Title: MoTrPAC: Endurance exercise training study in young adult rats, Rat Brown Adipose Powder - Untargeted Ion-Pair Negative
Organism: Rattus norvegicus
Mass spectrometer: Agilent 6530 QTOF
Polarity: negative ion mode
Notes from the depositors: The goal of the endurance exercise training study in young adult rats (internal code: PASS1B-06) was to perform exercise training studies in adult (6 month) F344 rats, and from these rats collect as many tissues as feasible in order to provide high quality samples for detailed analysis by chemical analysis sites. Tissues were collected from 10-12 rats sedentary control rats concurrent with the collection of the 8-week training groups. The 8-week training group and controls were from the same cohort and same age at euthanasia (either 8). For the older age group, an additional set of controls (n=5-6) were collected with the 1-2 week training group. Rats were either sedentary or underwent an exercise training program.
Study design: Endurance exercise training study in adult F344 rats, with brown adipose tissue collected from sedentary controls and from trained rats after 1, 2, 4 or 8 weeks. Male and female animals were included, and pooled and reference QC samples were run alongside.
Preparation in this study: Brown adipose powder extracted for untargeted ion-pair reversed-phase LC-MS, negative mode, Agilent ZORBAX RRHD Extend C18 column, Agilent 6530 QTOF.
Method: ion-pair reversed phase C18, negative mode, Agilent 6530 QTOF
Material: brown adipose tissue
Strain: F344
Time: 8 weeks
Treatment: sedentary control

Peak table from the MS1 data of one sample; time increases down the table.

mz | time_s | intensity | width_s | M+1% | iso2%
441.032 | 388 | 2.8e3 | 8 | - | -
346.052 | 388 | 2.7e3 | 5 | - | -
459.005 | 388 | 2.7e3 | 5 | - | -
501.052 | 388 | 2.6e3 | 5 | - | -
433.011 | 388 | 2.6e3 | 6 | - | -
365.043 | 388 | 2.2e3 | 7 | - | -
247.014 | 389 | 7.7e3 | 10 | 21 | -
329.017 | 389 | 6.1e3 | 10 | 19 | -
426.995 | 389 | 4.8e3 | 6 | - | -
314.981 | 389 | 4.1e3 | 6 | - | -
336.963 | 389 | 3.1e3 | 8 | - | -
441.029 | 389 | 3.1e3 | 10 | - | -
368.972 | 389 | 2.9e3 | 11 | - | -
208.983 | 389 | 2.5e3 | 9 | - | -
396.984 | 389 | 2.2e3 | 7 | - | -
111.020 | 390 | 1.0e4 | 6 | - | -
171.027 | 390 | 6.0e3 | 9 | - | -
411.020 | 390 | 4.7e3 | 8 | - | -
399.065 | 390 | 3.2e3 | 5 | - | -
444.961 | 390 | 2.5e3 | 13 | - | -
206.961 | 390 | 2.1e3 | 9 | - | -
341.024 | 391 | 6.8e3 | 13 | - | -
204.965 | 391 | 4.9e3 | 9 | - | -
316.979 | 391 | 4.4e3 | 15 | - | -
386.978 | 391 | 3.7e3 | 4 | - | -
440.953 | 391 | 3.0e3 | 7 | - | -
470.959 | 391 | 2.6e3 | 8 | - | -
335.034 | 391 | 2.5e3 | 8 | - | -
306.952 | 392 | 3.5e3 | 12 | - | -
348.971 | 392 | 3.4e3 | 8 | - | -
453.011 | 392 | 3.3e3 | 11 | - | -
416.979 | 392 | 2.7e3 | 12 | - | -
371.003 | 392 | 2.7e3 | 14 | - | -
349.053 | 392 | 2.7e3 | 12 | - | -
418.964 | 392 | 2.5e3 | 8 | - | -
318.975 | 392 | 2.5e3 | 15 | - | -
450.975 | 392 | 2.2e3 | 13 | - | -
522.957 | 392 | 2.1e3 | 4 | - | -
469.021 | 392 | 2.1e3 | 7 | - | -
299.006 | 393 | 1.1e4 | 14 | 12 | -
276.941 | 393 | 6.7e3 | 13 | - | -
229.012 | 393 | 6.6e3 | 7 | - | -
388.956 | 393 | 5.0e3 | 9 | - | -
340.995 | 393 | 4.7e3 | 12 | - | -
236.972 | 393 | 4.6e3 | 19 | - | -
286.969 | 393 | 4.0e3 | 9 | - | -
398.981 | 393 | 3.9e3 | 15 | - | -
378.980 | 393 | 3.4e3 | 9 | - | -
100.934 | 393 | 2.8e3 | 15 | - | -
474.968 | 393 | 2.8e3 | 13 | - | -
434.942 | 393 | 2.5e3 | 7 | - | -
264.904 | 393 | 2.4e3 | 11 | - | -
458.922 | 393 | 2.3e3 | 11 | - | -
236.947 | 393 | 2.1e3 | 6 | - | -
234.976 | 394 | 9.8e3 | 18 | - | -
358.945 | 394 | 5.2e3 | 9 | - | -
346.296 | 394 | 4.3e3 | 16 | 29 | -
408.991 | 394 | 3.9e3 | 8 | - | -
282.958 | 394 | 3.6e3 | 12 | - | -
311.015 | 394 | 3.5e3 | 8 | - | -
520.992 | 394 | 2.4e3 | 10 | - | -
516.950 | 394 | 2.2e3 | 13 | - | -
490.990 | 394 | 2.1e3 | 9 | - | -
504.998 | 395 | 3.6e3 | 14 | - | -
498.984 | 395 | 3.6e3 | 14 | - | -
377.054 | 395 | 3.0e3 | 7 | - | -
363.012 | 395 | 2.9e3 | 9 | - | -
519.053 | 395 | 2.3e3 | 7 | - | -
445.010 | 395 | 2.3e3 | 7 | - | -
176.988 | 395 | 2.1e3 | 13 | - | -
385.002 | 396 | 4.7e3 | 5 | - | -
555.084 | 396 | 4.5e3 | 6 | - | -
319.041 | 396 | 3.9e3 | 4 | - | -
200.955 | 396 | 2.6e3 | 10 | - | -
577.061 | 396 | 2.5e3 | 4 | - | -
287.024 | 396 | 2.4e3 | 7 | - | -
264.040 | 396 | 2.3e3 | 6 | - | -
216.927 | 396 | 2.1e3 | 11 | - | -
283.068 | 397 | 1.0e4 | 6 | 14 | -
381.009 | 397 | 7.2e3 | 14 | - | -
364.967 | 397 | 3.8e3 | 5 | - | -
391.082 | 397 | 3.3e3 | 6 | - | -
531.090 | 397 | 3.2e3 | 6 | - | -
382.993 | 397 | 3.1e3 | 6 | - | -
115.921 | 397 | 2.7e3 | 15 | - | -
527.062 | 397 | 2.5e3 | 6 | - | -
481.032 | 397 | 2.3e3 | 5 | - | -
141.017 | 398 | 8.8e3 | 14 | - | -
505.140 | 398 | 7.9e3 | 5 | 27 | 43
491.114 | 398 | 7.4e3 | 6 | - | -
407.173 | 398 | 7.2e3 | 5 | - | -
301.054 | 398 | 5.6e3 | 5 | - | -
379.044 | 398 | 5.4e3 | 8 | - | -
315.096 | 398 | 5.1e3 | 6 | - | -
511.157 | 398 | 4.5e3 | 5 | - | -
399.026 | 398 | 4.4e3 | 7 | - | -
263.038 | 398 | 3.9e3 | 5 | - | -
409.169 | 398 | 3.8e3 | 4 | - | -
146.983 | 398 | 3.6e3 | 9 | - | -
94.925 | 398 | 3.5e3 | 6 | - | -
